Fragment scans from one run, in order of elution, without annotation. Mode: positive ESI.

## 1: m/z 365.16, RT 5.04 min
VERY STRONG (> 60 %): 365.158. STRONG (25–60 %): 241.123 255.138 283.133 301.144 329.139 347.149. MEDIUM (5–25 %): 147.081 157.101 159.117 183.117 187.112 199.112 213.127 259.133 273.149 287.128 301.109 319.154 329.175 347.111 347.188.

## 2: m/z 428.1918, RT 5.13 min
VERY STRONG (> 60 %): 347.149 375.144 393.155. STRONG (25–60 %): 283.133 287.128 301.143 311.127 315.123 319.154 329.138 333.133 357.133 365.159 375.185 411.169. MEDIUM (5–25 %): 99.044 229.122 255.138 347.112 351.144 357.172 428.194.

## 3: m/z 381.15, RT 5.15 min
VERY STRONG (> 60 %): 381.151. STRONG (25–60 %): 271.133 289.143 299.128 317.138 335.150 345.134 363.141. MEDIUM (5–25 %): 145.101 157.101 173.096 183.118 197.133 201.091 211.113 215.107 229.123 243.138 253.123 257.117 299.164 345.171.

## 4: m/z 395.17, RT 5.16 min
VERY STRONG (> 60 %): 331.155 395.169. STRONG (25–60 %): 271.133 285.148 313.143 317.139 359.149 377.161. MEDIUM (5–25 %): 135.081 157.101 171.117 215.107 225.128 243.139 257.118 289.142 295.133 299.128 303.158 331.119 341.137 349.165.

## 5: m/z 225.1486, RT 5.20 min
VERY STRONG (> 60 %): 85.029 123.117 207.138. STRONG (25–60 %): 99.044 207.102 225.148. MEDIUM (5–25 %): 95.086 107.085 109.065 109.101 119.085 121.101 123.044 123.081 149.096 151.076 161.096 163.073 165.091 167.107 179.107 183.138.

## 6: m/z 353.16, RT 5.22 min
VERY STRONG (> 60 %): 289.143 317.139 335.149 353.159. STRONG (25–60 %): 93.070 101.060 107.086 145.101 159.081 171.117 187.113 201.128 215.107 225.128 229.123 243.138 247.133 257.117 271.133 275.128 299.128 307.155.

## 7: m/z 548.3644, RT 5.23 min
VERY STRONG (> 60 %): 89.060 133.086. STRONG (25–60 %): 99.081. MEDIUM (5–25 %): 81.070 87.044 143.107 177.112 187.133 239.149 283.175 531.338. WEAK (≤ 5 %): 107.070 113.096 131.070 151.097 195.123 231.160 249.170 447.347 513.328.

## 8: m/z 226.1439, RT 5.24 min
VERY STRONG (> 60 %): 163.112. STRONG (25–60 %): 135.117 145.101. MEDIUM (5–25 %): 79.054 81.070 93.070 95.086 107.049 107.086 119.086 121.101 181.122 209.118 226.143. WEAK (≤ 5 %): 83.086 99.044 105.070 117.070 121.065 125.060 133.101 162.007.

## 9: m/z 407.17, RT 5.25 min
VERY STRONG (> 60 %): 407.169. STRONG (25–60 %): 389.159. MEDIUM (5–25 %): 215.107 229.122 255.139 269.117 269.154 279.137 283.133 297.149 315.159 325.144 329.137 343.052 343.119 343.155 361.063 361.165 371.149 371.188 389.118 389.201.

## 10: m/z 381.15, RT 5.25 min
VERY STRONG (> 60 %): 381.150. STRONG (25–60 %): 257.117 271.133 289.143 299.128 299.164 303.123 317.139 335.150 345.133 345.171 363.141 363.185. MEDIUM (5–25 %): 157.101 171.117 173.097 185.133 187.112 215.107 229.122 243.139 317.175.

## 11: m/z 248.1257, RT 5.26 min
VERY STRONG (> 60 %): 248.127. MEDIUM (5–25 %): 153.091 181.086 188.071 202.087 202.123 207.101 230.081 230.120. WEAK (≤ 5 %): 114.037 171.042 203.108 203.126 230.157 240.979.

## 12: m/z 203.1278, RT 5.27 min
VERY STRONG (> 60 %): 185.117. STRONG (25–60 %): 81.070 99.081. MEDIUM (5–25 %): 79.054 87.044 117.091 157.101 161.096. WEAK (≤ 5 %): 91.055 97.101 131.086 143.086 147.081 157.066 159.118 175.075 175.112.

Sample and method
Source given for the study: environmental samples
Mass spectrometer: Q Exactive
Setting: coral reef, Moorea
Material: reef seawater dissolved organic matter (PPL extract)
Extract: solid-phase extraction (PPL)
Study: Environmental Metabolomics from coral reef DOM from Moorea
